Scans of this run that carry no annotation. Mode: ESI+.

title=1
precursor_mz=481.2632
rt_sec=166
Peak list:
- 106.072|86
- 109.065|86
- 130.050|81
- 142.064|113
- 159.947|97
- 172.097|93
- 172.115|100
- 186.110|184
- 197.130|86
- 199.966|83
- 225.119|97
- 254.100|106
- 264.182|87
- 277.251|83
- 328.256|84
- 343.215|144
- 418.464|119
- 420.243|83
- 433.256|83
- 443.281|86
- 461.424|105
- 481.263|999
END

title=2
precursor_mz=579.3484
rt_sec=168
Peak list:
- 131.067|89
- 172.095|99
- 172.121|84
- 184.886|90
- 186.107|109
- 209.192|97
- 227.088|87
- 254.103|90
- 291.224|95
- 301.142|112
- 317.201|84
- 327.223|104
- 333.191|110
- 346.792|89
- 347.275|89
- 407.268|90
- 454.958|115
- 462.964|92
- 479.259|92
- 576.417|87
- 577.370|109
- 579.352|999
END

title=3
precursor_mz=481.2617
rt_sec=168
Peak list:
- 98.954|61
- 135.041|78
- 167.035|78
- 167.081|66
- 172.100|85
- 195.088|68
- 199.095|62
- 221.196|68
- 250.110|80
- 265.256|65
- 282.812|63
- 297.238|60
- 305.236|58
- 343.222|57
- 363.331|58
- 371.202|60
- 416.360|62
- 419.363|63
- 434.941|57
- 479.288|67
- 479.585|57
- 481.263|999
END

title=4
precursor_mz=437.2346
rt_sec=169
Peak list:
- 109.103|83
- 133.066|81
- 140.119|83
- 147.972|76
- 157.099|89
- 163.001|83
- 163.041|86
- 181.084|82
- 182.075|86
- 208.092|76
- 209.077|82
- 232.145|81
- 237.865|100
- 239.930|88
- 244.064|86
- 249.155|100
- 295.234|78
- 308.813|83
- 324.740|103
- 391.329|103
- 434.223|122
- 437.236|999
END

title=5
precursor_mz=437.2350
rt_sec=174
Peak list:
- 97.104|113
- 111.115|152
- 147.076|111
- 164.142|122
- 165.088|109
- 221.213|111
- 231.198|113
- 237.066|116
- 240.102|113
- 255.067|137
- 265.139|118
- 303.149|113
- 347.319|130
- 363.324|109
- 364.272|103
- 372.298|122
- 374.276|101
- 379.187|115
- 407.079|148
- 435.273|111
- 435.356|145
- 437.235|999
END

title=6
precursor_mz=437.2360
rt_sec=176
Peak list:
- 109.102|67
- 123.075|65
- 127.856|68
- 136.073|64
- 139.106|73
- 186.114|79
- 200.903|68
- 233.085|80
- 237.179|64
- 254.024|64
- 267.111|87
- 291.099|67
- 294.767|79
- 298.993|80
- 317.335|68
- 345.084|70
- 383.123|64
- 388.374|97
- 390.231|84
- 393.231|84
- 435.195|69
- 437.239|999
END

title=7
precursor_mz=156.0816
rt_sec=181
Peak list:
- 112.079|120
- 116.070|74
- 128.058|108
- 129.065|101
- 141.057|88
- 156.082|999
END

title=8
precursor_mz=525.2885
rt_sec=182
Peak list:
- 119.992|90
- 149.137|79
- 162.914|106
- 183.115|76
- 184.887|206
- 184.915|98
- 185.888|84
- 191.034|71
- 221.007|80
- 240.090|76
- 247.127|76
- 302.828|76
- 320.861|76
- 324.926|76
- 346.837|76
- 367.797|76
- 385.275|99
- 423.093|87
- 441.811|79
- 522.587|114
- 523.259|102
- 525.287|999
END

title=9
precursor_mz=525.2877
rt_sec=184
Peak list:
- 111.075|84
- 144.078|81
- 145.027|91
- 172.100|147
- 179.179|67
- 184.889|244
- 237.081|73
- 249.118|142
- 254.875|83
- 288.132|75
- 300.011|97
- 301.141|90
- 305.031|68
- 341.268|71
- 385.290|71
- 438.102|83
- 439.855|84
- 491.362|71
- 522.597|116
- 522.695|71
- 523.268|75
- 525.288|999
END

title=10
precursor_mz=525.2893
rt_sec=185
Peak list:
- 111.119|102
- 145.099|81
- 151.115|82
- 184.888|202
- 190.916|81
- 244.300|78
- 252.873|97
- 252.906|78
- 267.111|105
- 289.108|91
- 320.859|93
- 338.743|78
- 347.306|88
- 357.148|129
- 359.017|88
- 373.226|84
- 397.265|90
- 408.818|87
- 477.294|79
- 501.015|93
- 522.704|82
- 525.287|999
END

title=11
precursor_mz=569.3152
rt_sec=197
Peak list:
- 135.041|82
- 158.961|99
- 162.998|77
- 184.888|215
- 190.938|105
- 226.951|69
- 242.270|82
- 259.122|92
- 262.908|75
- 264.845|92
- 284.811|111
- 285.807|85
- 287.146|72
- 304.924|69
- 311.836|71
- 324.798|95
- 326.825|108
- 346.787|82
- 477.008|74
- 567.300|117
- 567.352|88
- 569.316|999
END

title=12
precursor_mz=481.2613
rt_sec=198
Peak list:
- 163.004|77
- 170.960|62
- 172.095|60
- 172.119|59
- 184.889|98
- 203.141|61
- 254.109|73
- 285.802|74
- 288.933|59
- 301.142|56
- 330.164|82
- 340.949|63
- 343.225|59
- 355.797|80
- 356.157|66
- 417.420|69
- 436.290|109
- 460.789|60
- 463.225|71
- 479.236|61
- 479.359|62
- 481.263|999
END

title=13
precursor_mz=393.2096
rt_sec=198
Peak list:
- 116.072|84
- 145.013|102
- 149.023|248
- 158.077|84
- 158.963|85
- 173.012|114
- 185.887|99
- 188.973|84
- 189.006|84
- 198.998|100
- 227.034|102
- 240.068|87
- 245.081|130
- 304.820|89
- 313.829|94
- 321.153|99
- 321.820|99
- 322.109|100
- 350.243|105
- 351.099|110
- 386.812|115
- 393.209|999
END

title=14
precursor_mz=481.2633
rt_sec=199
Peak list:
- 112.039|42
- 171.030|53
- 172.096|90
- 184.891|134
- 198.110|46
- 203.907|45
- 216.918|35
- 240.081|58
- 240.139|40
- 240.904|49
- 254.109|35
- 254.899|38
- 302.817|44
- 303.111|39
- 314.964|59
- 322.098|39
- 347.207|57
- 369.801|38
- 371.792|41
- 451.310|43
- 472.910|46
- 481.261|999
END

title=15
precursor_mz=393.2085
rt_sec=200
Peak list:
- 112.963|85
- 116.982|74
- 121.066|89
- 126.967|93
- 132.070|93
- 134.098|68
- 142.997|69
- 148.975|81
- 149.038|116
- 149.159|86
- 158.960|75
- 165.160|81
- 167.018|85
- 184.889|139
- 191.182|68
- 227.067|71
- 247.201|74
- 254.100|67
- 376.282|69
- 377.335|72
- 391.183|68
- 393.208|999
END

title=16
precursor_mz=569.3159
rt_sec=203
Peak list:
- 158.082|110
- 184.893|138
- 226.951|108
- 253.147|128
- 262.914|119
- 284.294|104
- 284.804|110
- 302.178|92
- 313.270|84
- 336.789|110
- 342.243|88
- 346.840|122
- 364.933|83
- 389.083|95
- 389.291|90
- 397.302|115
- 426.933|99
- 467.806|83
- 480.680|111
- 486.651|92
- 567.402|106
- 569.316|999
END

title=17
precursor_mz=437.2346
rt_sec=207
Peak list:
- 109.103|67
- 148.056|81
- 156.076|62
- 158.965|63
- 158.996|68
- 177.883|69
- 179.983|69
- 184.888|121
- 233.140|92
- 254.090|66
- 283.113|68
- 290.807|66
- 306.008|76
- 313.076|69
- 325.134|64
- 338.162|73
- 350.169|73
- 363.203|71
- 365.179|72
- 377.135|64
- 381.300|72
- 437.234|999
END

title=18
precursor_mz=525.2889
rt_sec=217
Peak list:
- 130.056|85
- 174.934|80
- 184.885|119
- 191.001|85
- 198.077|86
- 212.053|93
- 215.991|76
- 240.093|72
- 252.873|133
- 255.108|79
- 266.828|79
- 267.023|73
- 291.944|90
- 294.865|75
- 301.155|72
- 344.895|105
- 350.790|95
- 388.201|82
- 391.836|85
- 414.149|76
- 480.818|86
- 525.288|999
END

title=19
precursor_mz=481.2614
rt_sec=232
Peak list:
- 153.066|59
- 172.103|76
- 175.900|57
- 189.006|62
- 227.010|58
- 234.079|57
- 240.084|59
- 254.106|66
- 268.122|60
- 293.138|58
- 306.982|66
- 316.962|66
- 322.894|61
- 343.093|60
- 356.408|72
- 357.926|64
- 369.943|58
- 392.821|58
- 417.034|58
- 423.845|69
- 430.785|61
- 481.261|999
END

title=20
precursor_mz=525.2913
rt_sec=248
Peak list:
- 130.084|126
- 143.121|127
- 176.948|167
- 229.892|139
- 230.894|161
- 232.927|167
- 245.841|124
- 248.858|178
- 250.941|150
- 264.871|171
- 266.908|195
- 268.909|129
- 335.797|156
- 339.234|126
- 431.359|131
- 441.121|135
- 443.792|124
- 485.665|146
- 489.782|126
- 514.728|124
- 519.764|127
- 525.287|999
END

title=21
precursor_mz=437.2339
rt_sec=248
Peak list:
- 156.889|122
- 160.103|119
- 170.135|108
- 185.094|96
- 214.918|184
- 223.998|104
- 225.110|99
- 232.921|191
- 234.919|105
- 239.281|107
- 240.090|107
- 248.939|126
- 251.943|96
- 261.019|107
- 261.851|120
- 305.337|119
- 310.013|99
- 319.354|113
- 353.031|101
- 356.817|101
- 426.780|123
- 437.236|999
END

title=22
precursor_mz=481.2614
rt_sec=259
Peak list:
- 174.898|92
- 206.936|84
- 215.918|86
- 232.931|154
- 236.918|88
- 248.901|210
- 249.903|95
- 250.939|92
- 277.105|84
- 285.899|86
- 306.345|87
- 318.870|130
- 359.085|87
- 364.841|106
- 366.788|101
- 379.207|86
- 396.869|102
- 426.677|86
- 426.887|125
- 451.889|105
- 457.754|86
- 481.262|999
END

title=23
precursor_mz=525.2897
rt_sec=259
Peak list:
- 110.072|112
- 112.090|115
- 120.081|94
- 153.995|98
- 214.915|206
- 215.918|116
- 228.174|95
- 304.858|163
- 310.867|123
- 323.834|123
- 331.210|129
- 334.284|128
- 348.805|105
- 351.230|94
- 359.432|129
- 402.217|102
- 422.401|97
- 425.045|122
- 425.471|94
- 445.827|97
- 480.770|97
- 525.288|999
END

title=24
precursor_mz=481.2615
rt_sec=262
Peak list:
- 172.097|147
- 214.920|254
- 230.890|121
- 236.882|138
- 248.904|230
- 251.026|129
- 266.916|203
- 285.112|145
- 291.126|125
- 291.788|127
- 295.850|138
- 295.884|127
- 307.069|134
- 317.180|121
- 341.780|129
- 347.133|123
- 356.378|132
- 387.324|138
- 404.915|130
- 414.991|138
- 440.656|125
- 481.264|999
END

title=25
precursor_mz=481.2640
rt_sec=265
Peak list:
- 129.103|169
- 136.075|133
- 156.892|137
- 173.049|122
- 192.912|176
- 204.930|181
- 230.888|170
- 235.032|122
- 239.272|128
- 271.718|122
- 300.036|128
- 302.818|161
- 303.141|130
- 331.217|149
- 336.877|126
- 349.757|122
- 357.103|128
- 413.887|158
- 441.187|135
- 443.210|137
- 472.197|128
- 481.261|999
END

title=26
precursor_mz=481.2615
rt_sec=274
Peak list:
- 115.085|116
- 129.108|212
- 131.145|138
- 174.901|135
- 183.152|177
- 217.094|153
- 221.095|114
- 230.888|113
- 249.146|128
- 250.938|118
- 268.129|121
- 284.104|114
- 290.791|109
- 313.205|116
- 314.661|114
- 345.908|123
- 347.907|111
- 350.191|121
- 356.878|114
- 400.660|113
- 413.080|121
- 481.268|999
END

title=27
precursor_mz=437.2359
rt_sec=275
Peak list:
- 127.990|151
- 129.102|158
- 141.106|167
- 148.107|167
- 154.098|154
- 158.104|160
- 174.898|187
- 199.070|184
- 217.135|191
- 256.144|169
- 264.182|165
- 276.721|220
- 291.852|167
- 308.677|165
- 328.888|158
- 353.917|182
- 356.933|162
- 358.174|180
- 362.896|160
- 363.869|162
- 395.714|184
- 437.234|999
END

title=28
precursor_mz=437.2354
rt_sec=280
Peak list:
- 113.979|145
- 129.101|176
- 138.046|119
- 149.120|123
- 155.119|139
- 160.085|152
- 172.096|177
- 173.137|139
- 201.097|117
- 217.090|128
- 253.095|126
- 271.082|119
- 276.844|137
- 285.314|139
- 316.800|124
- 318.788|152
- 339.149|126
- 342.893|132
- 347.788|143
- 358.008|126
- 378.703|121
- 437.232|999
END

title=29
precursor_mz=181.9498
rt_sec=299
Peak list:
- 95.973|96
- 96.937|166
- 97.936|97
- 97.969|999
- 98.066|113
- 98.954|99
- 100.931|417
- 111.090|96
- 113.963|351
- 115.974|104
- 118.942|295
- 126.974|99
- 129.070|115
- 131.974|171
- 135.092|119
- 136.952|163
- 139.954|127
- 141.956|193
- 143.971|105
- 147.076|94
- 162.980|105
- 165.979|108
END

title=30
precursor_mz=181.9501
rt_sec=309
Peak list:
- 54.902|119
- 95.940|121
- 95.976|136
- 95.994|115
- 97.968|999
- 98.971|112
- 100.938|134
- 113.964|220
- 114.032|147
- 114.970|195
- 118.945|110
- 121.029|141
- 129.950|117
- 136.951|110
- 137.079|115
- 138.998|108
- 141.958|322
- 142.954|110
- 152.931|106
- 153.034|141
- 159.969|192
- 166.060|113
END

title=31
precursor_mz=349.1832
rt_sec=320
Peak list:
- 115.047|114
- 127.943|130
- 148.037|116
- 161.098|134
- 161.995|119
- 165.101|158
- 189.042|116
- 196.109|118
- 223.062|151
- 227.871|125
- 240.129|175
- 251.080|121
- 253.106|125
- 267.085|169
- 268.123|132
- 281.073|211
- 283.820|136
- 285.090|341
- 311.065|119
- 318.140|123
- 329.086|136
- 349.181|999
END

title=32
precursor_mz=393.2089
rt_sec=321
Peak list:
- 149.029|49
- 172.097|46
- 236.005|46
- 238.132|47
- 250.063|49
- 267.085|49
- 285.089|81
- 306.878|47
- 309.152|108
- 311.169|57
- 312.173|46
- 313.238|57
- 318.867|48
- 325.339|47
- 327.164|73
- 329.080|84
- 329.177|123
- 330.180|49
- 345.193|49
- 347.189|51
- 369.167|49
- 393.210|999
END

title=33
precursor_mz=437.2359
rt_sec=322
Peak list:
- 108.058|76
- 120.086|76
- 155.042|73
- 172.095|144
- 194.905|70
- 198.914|91
- 206.090|72
- 211.138|83
- 222.866|71
- 226.116|78
- 240.085|106
- 254.908|78
- 278.102|72
- 286.949|78
- 313.220|84
- 330.244|75
- 344.007|70
- 373.150|75
- 389.946|74
- 395.848|74
- 432.111|80
- 437.234|999
END

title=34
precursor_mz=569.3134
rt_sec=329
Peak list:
- 77.050|64
- 130.063|64
- 136.073|81
- 147.085|65
- 153.063|65
- 172.097|89
- 183.036|65
- 198.140|71
- 218.087|71
- 220.076|89
- 232.172|70
- 253.058|63
- 255.086|66
- 279.157|62
- 308.045|80
- 384.976|65
- 399.085|64
- 443.728|63
- 490.486|69
- 506.681|67
- 547.241|73
- 569.314|999
END

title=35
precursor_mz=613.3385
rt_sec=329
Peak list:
- 112.085|88
- 130.088|113
- 146.130|130
- 190.051|95
- 204.890|98
- 212.105|88
- 228.898|91
- 234.091|91
- 243.152|86
- 266.159|125
- 287.191|86
- 328.155|88
- 401.990|124
- 411.684|121
- 418.988|128
- 424.008|86
- 451.213|110
- 461.117|88
- 492.367|112
- 539.354|109
- 552.293|94
- 613.341|999
END

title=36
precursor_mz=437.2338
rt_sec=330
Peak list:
- 112.092|102
- 129.070|97
- 137.069|108
- 158.084|97
- 161.848|120
- 178.071|118
- 180.066|134
- 241.113|107
- 252.900|103
- 254.895|111
- 263.046|117
- 281.857|105
- 285.083|99
- 290.963|105
- 293.154|107
- 308.949|103
- 324.929|111
- 331.183|150
- 373.683|105
- 397.197|130
- 422.948|103
- 437.234|999
END

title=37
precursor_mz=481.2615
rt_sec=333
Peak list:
- 129.104|245
- 134.081|92
- 134.967|87
- 136.078|89
- 141.102|87
- 162.030|88
- 203.116|99
- 219.131|97
- 227.030|99
- 268.120|92
- 306.036|89
- 307.972|112
- 312.956|88
- 313.730|89
- 317.056|92
- 320.197|88
- 341.148|96
- 343.170|105
- 350.228|96
- 367.165|88
- 415.343|109
- 481.261|999
END

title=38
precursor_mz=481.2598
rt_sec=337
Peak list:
- 110.097|125
- 129.101|140
- 136.076|133
- 147.072|124
- 173.988|138
- 186.129|125
- 201.022|113
- 211.138|154
- 240.135|131
- 254.100|171
- 293.182|120
- 307.031|118
- 321.364|113
- 342.114|125
- 351.912|116
- 363.182|127
- 399.344|118
- 401.974|122
- 404.213|122
- 456.239|124
- 457.697|116
- 481.259|999
END

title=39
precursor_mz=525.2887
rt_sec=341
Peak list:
- 101.059|86
- 129.103|76
- 134.072|81
- 156.074|77
- 158.032|87
- 159.121|86
- 188.092|87
- 251.117|78
- 261.205|90
- 296.974|81
- 312.851|81
- 348.174|76
- 354.302|92
- 370.188|77
- 374.141|83
- 393.069|82
- 397.321|93
- 429.145|87
- 450.019|77
- 475.342|81
- 480.993|83
- 525.290|999
END

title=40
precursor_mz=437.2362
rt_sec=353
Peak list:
- 107.048|88
- 124.090|91
- 129.102|93
- 148.061|97
- 152.067|94
- 178.932|119
- 188.915|120
- 206.070|115
- 212.089|93
- 223.137|90
- 238.071|103
- 240.044|93
- 287.846|98
- 305.171|104
- 306.147|91
- 312.886|112
- 317.934|113
- 348.204|106
- 356.900|98
- 376.171|109
- 399.106|97
- 437.236|999
END

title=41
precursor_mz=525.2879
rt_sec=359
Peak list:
- 131.072|76
- 140.142|92
- 153.066|88
- 157.879|88
- 172.099|79
- 187.120|90
- 217.047|88
- 250.057|80
- 257.093|87
- 289.031|76
- 296.256|139
- 308.157|77
- 322.055|88
- 330.970|90
- 346.703|88
- 356.224|77
- 369.202|84
- 390.060|79
- 399.913|92
- 411.129|77
- 424.791|84
- 525.288|999
END

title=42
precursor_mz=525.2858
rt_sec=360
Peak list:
- 115.959|66
- 142.081|76
- 163.001|61
- 183.117|73
- 206.053|61
- 211.143|61
- 245.916|68
- 250.979|68
- 256.186|61
- 268.158|85
- 271.892|68
- 289.846|62
- 299.100|69
- 335.965|74
- 336.169|80
- 359.146|69
- 368.038|64
- 385.043|66
- 407.766|63
- 438.843|75
- 447.215|62
- 525.288|999
END

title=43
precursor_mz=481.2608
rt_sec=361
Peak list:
- 151.088|106
- 172.096|172
- 186.142|96
- 195.100|112
- 213.111|101
- 217.018|124
- 223.045|129
- 240.079|106
- 256.170|97
- 264.140|107
- 298.134|97
- 320.075|102
- 329.082|94
- 338.948|99
- 355.175|99
- 356.881|134
- 362.203|114
- 395.224|119
- 401.058|94
- 479.290|111
- 479.442|112
- 481.260|999
END

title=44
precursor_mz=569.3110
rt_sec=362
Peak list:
- 115.083|91
- 140.067|91
- 172.098|195
- 186.112|91
- 195.113|101
- 196.089|118
- 212.094|101
- 247.139|89
- 255.073|93
- 264.981|143
- 283.127|108
- 291.096|106
- 305.202|91
- 307.149|89
- 312.158|96
- 314.657|133
- 359.078|93
- 359.253|101
- 375.092|99
- 513.795|121
- 528.278|123
- 569.313|999
END

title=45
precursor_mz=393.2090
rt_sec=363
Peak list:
- 84.873|145
- 134.100|136
- 169.154|115
- 176.882|100
- 184.057|124
- 189.053|116
- 190.844|100
- 217.871|104
- 239.936|102
- 247.139|100
- 253.058|102
- 254.024|104
- 281.088|116
- 285.094|104
- 298.145|120
- 331.053|104
- 342.191|115
- 347.114|113
- 370.976|122
- 371.800|106
- 391.214|100
- 393.208|999
END

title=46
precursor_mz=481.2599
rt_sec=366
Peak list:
- 107.106|106
- 129.101|117
- 164.068|126
- 172.043|128
- 172.097|155
- 173.098|106
- 186.110|109
- 193.117|106
- 202.883|117
- 254.101|354
- 271.115|118
- 283.160|117
- 291.092|113
- 295.108|117
- 309.205|118
- 334.967|113
- 346.921|109
- 352.871|108
- 358.166|109
- 394.102|111
- 418.318|113
- 481.263|999
END

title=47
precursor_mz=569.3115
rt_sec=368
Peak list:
- 109.102|90
- 136.075|90
- 157.997|90
- 172.096|119
- 173.093|91
- 186.118|86
- 224.046|84
- 225.868|105
- 255.105|89
- 257.112|95
- 285.107|77
- 311.148|84
- 329.099|83
- 330.135|84
- 380.958|94
- 410.830|83
- 451.209|91
- 475.463|91
- 489.941|93
- 498.807|79
- 529.407|89
- 569.314|999
END

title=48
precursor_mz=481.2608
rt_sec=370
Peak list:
- 97.031|54
- 103.051|51
- 161.992|58
- 164.925|52
- 172.096|145
- 193.122|61
- 203.053|61
- 208.092|55
- 213.088|54
- 241.117|58
- 242.115|53
- 254.101|60
- 259.089|54
- 281.147|56
- 285.161|53
- 311.127|52
- 320.221|52
- 366.084|54
- 393.014|54
- 436.166|54
- 436.311|55
- 481.262|999
END

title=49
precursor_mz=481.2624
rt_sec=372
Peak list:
- 139.106|66
- 148.987|82
- 164.925|71
- 172.097|80
- 184.978|70
- 185.113|62
- 188.076|85
- 189.056|72
- 197.137|63
- 203.062|65
- 226.110|62
- 226.891|88
- 251.095|67
- 254.102|134
- 258.865|70
- 260.085|61
- 263.164|91
- 268.114|71
- 297.133|65
- 323.141|64
- 375.015|61
- 481.259|999
END

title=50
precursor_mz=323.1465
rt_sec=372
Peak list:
- 105.069|77
- 108.052|89
- 113.056|71
- 126.102|84
- 134.063|99
- 147.120|86
- 151.076|89
- 155.082|72
- 171.067|96
- 180.096|84
- 183.031|90
- 186.148|80
- 193.086|99
- 204.145|91
- 210.099|74
- 233.040|105
- 251.125|351
- 253.087|78
- 287.162|112
- 290.022|75
- 321.172|72
- 323.144|999
END

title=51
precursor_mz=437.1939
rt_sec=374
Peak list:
- 100.969|217
- 120.066|193
- 130.088|196
- 140.069|253
- 157.002|217
- 163.115|231
- 163.143|203
- 172.097|203
- 173.100|284
- 194.129|203
- 209.195|203
- 212.089|386
- 212.987|231
- 226.158|217
- 228.012|235
- 234.180|235
- 236.947|235
- 272.128|200
- 312.068|214
- 324.189|249
- 396.407|193
- 437.199|999
END

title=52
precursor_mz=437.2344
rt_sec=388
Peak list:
- 62.073|88
- 115.013|103
- 162.907|92
- 172.093|73
- 184.103|113
- 186.886|89
- 188.905|68
- 196.034|70
- 209.060|88
- 226.903|75
- 233.043|82
- 255.137|84
- 277.095|87
- 293.209|71
- 311.204|84
- 322.148|71
- 339.205|70
- 346.237|74
- 392.861|81
- 416.665|102
- 419.380|82
- 437.237|999
END

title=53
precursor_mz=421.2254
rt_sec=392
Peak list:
- 88.918|80
- 96.080|76
- 135.929|79
- 146.981|90
- 148.980|94
- 149.023|72
- 176.927|90
- 191.917|67
- 204.128|79
- 230.148|67
- 249.143|74
- 254.103|69
- 321.146|111
- 349.201|69
- 362.276|74
- 363.163|80
- 365.153|69
- 376.850|67
- 405.185|72
- 419.272|76
- 419.348|70
- 421.220|999
END

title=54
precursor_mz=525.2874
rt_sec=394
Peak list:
- 95.112|79
- 130.084|84
- 135.082|76
- 158.087|79
- 167.007|88
- 182.993|76
- 229.193|87
- 246.121|83
- 250.126|84
- 254.981|86
- 263.969|73
- 278.185|73
- 286.027|83
- 292.804|87
- 301.140|341
- 302.147|77
- 341.306|76
- 351.164|86
- 355.838|95
- 459.421|77
- 522.660|88
- 525.286|999
END

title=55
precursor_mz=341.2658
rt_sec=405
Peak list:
- 87.022|77
- 89.064|111
- 99.041|82
- 106.041|104
- 109.100|74
- 123.120|90
- 125.113|80
- 138.100|91
- 149.135|119
- 171.059|91
- 177.171|111
- 187.115|85
- 189.127|94
- 189.162|87
- 205.220|110
- 232.173|93
- 254.090|77
- 255.286|104
- 283.271|87
- 285.255|99
- 307.260|76
- 341.263|999
END

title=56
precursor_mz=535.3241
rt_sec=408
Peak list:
- 140.046|83
- 151.144|80
- 182.961|74
- 184.890|182
- 214.088|78
- 229.865|87
- 259.163|69
- 284.088|85
- 293.209|72
- 307.146|96
- 321.182|75
- 375.250|82
- 409.189|79
- 422.133|79
- 431.347|69
- 449.215|69
- 471.377|71
- 481.250|88
- 487.346|79
- 490.324|76
- 532.386|125
- 535.323|999
END

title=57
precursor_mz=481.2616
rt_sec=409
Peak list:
- 140.081|93
- 151.017|110
- 158.091|97
- 158.152|90
- 172.093|104
- 184.887|127
- 197.121|78
- 207.256|98
- 254.105|96
- 284.138|82
- 284.765|97
- 339.165|78
- 342.243|100
- 343.215|85
- 346.789|77
- 346.978|78
- 373.051|82
- 416.276|75
- 433.261|75
- 435.237|97
- 479.298|91
- 481.261|999
END

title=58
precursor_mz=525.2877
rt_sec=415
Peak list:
- 156.121|66
- 172.103|65
- 173.098|66
- 195.172|67
- 208.066|65
- 226.068|70
- 228.946|65
- 231.916|72
- 242.044|63
- 254.103|87
- 284.825|68
- 323.152|75
- 330.002|76
- 368.980|66
- 369.091|67
- 383.022|65
- 383.177|93
- 425.471|69
- 452.020|66
- 480.274|75
- 523.591|102
- 525.288|999
END

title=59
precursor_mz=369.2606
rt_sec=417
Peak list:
- 109.089|70
- 110.103|99
- 113.058|105
- 115.897|74
- 129.088|91
- 145.099|94
- 149.023|92
- 151.144|89
- 153.107|74
- 197.129|77
- 203.881|99
- 225.172|97
- 261.263|105
- 270.160|81
- 286.263|97
- 323.194|94
- 327.234|229
- 328.235|78
- 335.302|95
- 349.295|88
- 367.180|88
- 369.260|999
END

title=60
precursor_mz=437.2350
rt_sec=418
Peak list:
- 97.065|91
- 109.098|71
- 111.080|66
- 111.121|72
- 130.999|69
- 157.024|110
- 179.147|88
- 184.888|127
- 189.132|77
- 208.101|70
- 217.237|66
- 221.222|77
- 240.139|67
- 252.047|72
- 278.699|70
- 304.039|86
- 347.266|76
- 364.245|67
- 403.319|67
- 403.866|71
- 435.228|81
- 437.234|999
END

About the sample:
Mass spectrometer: maXis
Run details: run type: blank
Data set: Cave Bacteria Metabolic Profiling
